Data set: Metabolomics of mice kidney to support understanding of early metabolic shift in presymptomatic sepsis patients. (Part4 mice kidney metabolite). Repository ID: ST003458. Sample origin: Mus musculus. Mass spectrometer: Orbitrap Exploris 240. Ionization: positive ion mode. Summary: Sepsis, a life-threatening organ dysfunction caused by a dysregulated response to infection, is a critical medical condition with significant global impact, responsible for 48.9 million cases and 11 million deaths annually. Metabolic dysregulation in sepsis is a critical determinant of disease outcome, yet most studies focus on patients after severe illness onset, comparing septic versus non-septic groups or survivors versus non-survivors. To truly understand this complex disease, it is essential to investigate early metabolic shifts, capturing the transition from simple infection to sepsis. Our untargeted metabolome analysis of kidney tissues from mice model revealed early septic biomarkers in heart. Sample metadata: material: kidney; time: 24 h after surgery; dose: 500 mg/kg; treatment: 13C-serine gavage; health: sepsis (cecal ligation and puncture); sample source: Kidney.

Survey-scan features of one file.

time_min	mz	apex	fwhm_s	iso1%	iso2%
7.29	824.645	1.7e6	3	-	-
7.29	824.847	1.4e6	3	-	-
7.29	687.372	1.4e6	3	73	-
7.29	842.653	1.4e6	3	-	-
7.29	824.445	1.3e6	2	-	-
7.29	123.117	1.2e6	4	-	-
7.29	459.318	1.1e6	2	-	-
7.29	687.205	1.1e6	3	168	-
7.29	225.043	9.3e5	3	-	-
7.29	684.943	8.3e5	3	-	-
7.29	825.047	8.2e5	3	-	-
7.29	798.933	7.4e5	3	78	-
7.29	685.230	7.4e5	3	-	-
7.29	715.415	6.1e5	3	-	-
7.29	701.545	6.1e5	3	54	-
7.29	798.766	5.2e5	5	111	-
7.29	824.244	4.6e5	3	-	-
7.30	842.252	3.3e6	3	-	-
7.30	756.578	2.4e6	3	106	-
7.30	367.238	2.2e6	3	-	-
7.30	842.453	2.2e6	3	-	-
7.30	907.891	1.3e6	3	-	-
7.30	756.410	1.3e6	3	204	-
7.30	701.878	1.3e6	3	-	-
7.30	648.495	1.2e6	3	-	-
7.30	908.092	1.2e6	3	-	-
7.30	701.711	1.2e6	3	98	-
7.30	841.652	1.0e6	3	-	-
7.30	567.935	9.8e5	3	-	-
7.30	685.088	8.7e5	3	-	-
7.30	567.684	8.0e5	3	-	-
7.30	870.218	7.9e5	3	-	-
7.30	649.358	5.9e5	5	-	-
7.30	881.454	4.9e5	3	-	-
7.30	891.726	4.7e5	3	-	-
7.30	891.976	4.5e5	4	-	-
7.31	648.925	2.4e6	3	-	-
7.31	648.782	2.3e6	3	-	-
7.31	648.639	2.1e6	3	-	-
7.31	649.068	1.5e6	3	-	-
7.31	860.125	1.4e6	3	142	-
7.31	567.810	1.1e6	3	-	-
7.31	907.691	1.0e6	3	-	-
7.31	908.293	9.5e5	3	-	-
7.31	776.254	7.5e5	6	-	-
7.31	870.468	6.3e5	4	-	-
7.31	650.928	5.7e5	3	-	-
7.31	568.060	5.2e5	3	-	-
7.31	819.269	5.0e5	3	-	-
7.31	819.157	4.9e5	5	-	-
7.31	452.241	4.8e5	3	-	-
7.32	443.323	2.1e6	3	-	-
7.32	101.096	2.0e6	3	-	-
7.32	172.133	2.0e6	3	-	-
7.32	227.125	1.9e6	3	-	-
7.32	763.128	1.6e6	3	-	-
7.32	762.843	1.2e6	4	-	-
7.32	155.107	9.6e5	5	-	-
7.32	83.085	6.1e5	3	-	-
7.32	650.784	5.4e5	3	-	-
7.32	770.767	5.1e5	4	-	-
7.34	380.252	3.6e6	3	-	-
7.34	762.985	1.4e6	3	-	-
7.34	213.160	1.4e6	3	-	-
7.34	763.272	1.3e6	3	-	-
7.34	667.863	1.2e6	3	-	-
7.34	667.989	1.1e6	3	-	-
7.34	645.024	1.0e6	3	137	-
7.34	890.148	1.0e6	3	-	-
7.34	667.738	1.0e6	3	-	-
7.34	889.982	9.8e5	3	90	-
7.34	763.415	8.5e5	3	-	-
7.34	223.132	7.1e5	7	-	-
7.34	890.484	6.4e5	5	-	-
7.34	723.533	6.3e5	3	-	-
7.34	241.143	6.0e5	3	-	-
7.34	668.114	5.5e5	3	-	-
7.34	173.117	4.7e5	3	-	-
7.34	263.125	4.5e5	3	-	-
7.35	773.033	1.4e6	3	-	-
7.35	723.820	1.1e6	3	-	-
7.35	844.288	7.6e5	3	-	-
7.35	844.120	7.5e5	3	-	-
7.35	223.094	5.6e5	3	-	-
7.36	764.027	2.0e6	3	-	-
7.36	763.901	1.8e6	4	46	-
7.36	764.151	1.7e6	3	-	-
7.36	679.136	1.4e6	3	78	-
7.36	772.781	9.3e5	3	-	-
7.36	633.337	9.0e5	3	-	-
7.36	687.029	8.6e5	3	66	-
7.36	772.907	8.4e5	3	-	-
7.36	687.252	8.1e5	3	-	-
7.36	872.886	7.8e5	3	-	-
7.36	773.157	7.5e5	3	-	-
7.36	873.459	4.6e5	4	-	-
7.36	611.423	4.4e5	3	-	-
7.37	651.368	3.1e6	3	109	-
7.37	703.369	1.9e6	3	-	-
7.37	791.290	1.8e6	3	-	-
7.37	703.481	1.8e6	3	-	-
7.37	679.247	1.7e6	3	-	-
7.37	790.451	1.7e6	3	-	-
7.37	679.358	1.6e6	3	-	-
7.37	791.164	1.6e6	3	-	-
7.37	200.074	1.6e6	3	-	-
7.37	198.149	1.5e6	3	-	-
7.37	703.704	1.2e6	3	-	-
7.37	703.259	1.2e6	3	142	-
7.37	791.039	1.1e6	3	118	-
7.37	703.815	1.0e6	3	-	-
7.37	873.029	9.3e5	3	-	-
7.37	775.743	8.9e5	5	-	-
7.37	763.775	8.3e5	3	145	-
7.37	873.313	6.8e5	3	-	-
7.37	776.412	6.2e5	5	-	-
7.37	812.431	5.5e5	3	-	-
7.38	544.317	2.2e6	3	-	-
7.38	791.415	1.9e6	3	54	-
7.38	853.816	1.3e6	4	115	-
7.38	768.405	1.2e6	2	-	-
7.38	767.960	1.1e6	3	-	-
7.38	864.080	9.5e5	3	-	-
7.38	713.276	7.4e5	3	-	-
7.38	863.834	6.8e5	3	-	-
7.38	791.664	5.8e5	3	-	-
7.38	776.300	5.4e5	5	-	-
7.38	904.474	5.0e5	3	-	-
7.38	225.149	4.8e5	7	-	-
7.39	322.210	3.1e6	3	-	-
7.39	254.173	3.0e6	3	-	-
7.39	300.228	3.0e6	3	-	-
7.39	255.207	2.1e6	3	-	-
7.39	207.159	1.7e6	3	-	-
7.39	792.305	1.6e6	3	-	-
7.39	792.194	1.0e6	2	93	-
7.39	891.218	9.9e5	3	-	-
7.39	151.096	6.1e5	3	-	-
7.40	265.070	2.1e6	3	-	-
7.40	183.138	1.5e6	3	-	-
7.40	856.949	1.1e6	5	-	-
7.40	737.388	8.2e5	3	-	-
7.40	95.085	8.1e5	3	-	-
7.40	891.594	7.9e5	3	-	-
7.40	165.091	7.6e5	5	-	-
7.40	779.287	7.0e5	3	-	-
7.40	147.080	6.4e5	3	-	-
7.40	909.494	6.0e5	3	-	-
7.41	868.631	2.5e6	3	-	-
7.41	744.686	2.1e6	3	-	-
7.41	744.829	1.8e6	3	-	-
7.41	868.967	1.7e6	3	-	-
7.41	744.971	1.6e6	3	-	-
7.41	744.543	1.6e6	3	-	-
7.41	119.085	1.4e6	3	-	-
7.41	868.464	1.4e6	3	172	-
7.41	857.072	1.0e6	7	-	-
7.41	745.116	7.7e5	3	-	-
7.41	761.509	6.0e5	4	-	-
7.42	856.822	1.3e6	5	-	-
7.42	856.697	1.2e6	3	-	-
7.42	759.168	9.7e5	3	-	-
7.44	828.946	3.6e6	3	75	-
7.44	829.195	3.3e6	3	-	-
7.44	663.360	3.1e6	3	-	-
7.44	663.560	2.9e6	3	-	-
7.44	687.369	2.5e6	3	108	-
7.44	847.819	2.2e6	3	88	-
7.44	753.839	2.2e6	3	-	-
7.44	753.951	2.0e6	3	-	-
7.44	761.843	1.7e6	3	-	-
7.44	663.760	1.6e6	3	-	-
7.44	761.621	1.0e6	5	131	-
7.44	842.047	9.4e5	5	-	-
7.44	812.964	5.3e5	5	-	-
7.45	761.906	3.6e6	3	83	-
7.45	761.737	3.3e6	3	131	-
7.45	824.842	3.1e6	3	-	-
7.45	687.537	2.9e6	3	-	-
7.45	875.206	2.8e6	3	-	-
7.45	778.185	2.6e6	3	-	-
7.45	824.642	2.4e6	3	-	-
7.45	778.073	2.3e6	3	71	-
7.45	848.069	2.2e6	3	-	-
7.45	914.085	2.2e6	3	-	-
7.45	825.244	2.1e6	3	-	-
7.45	847.945	1.9e6	3	-	-
7.45	913.886	1.8e6	3	-	-
7.45	914.287	1.6e6	3	-	-
7.45	847.696	1.4e6	3	122	-
7.45	842.252	1.4e6	3	-	-
7.45	753.728	1.3e6	3	132	-
7.45	875.333	1.3e6	3	-	-
7.45	777.964	1.3e6	3	-	-
7.45	825.442	1.1e6	4	-	-
7.45	824.441	9.4e5	4	-	-
7.45	700.667	8.4e5	4	-	-
7.45	74.096	5.2e5	113	-	-
7.45	856.440	4.6e5	7	-	-
7.46	820.436	3.0e6	3	-	-
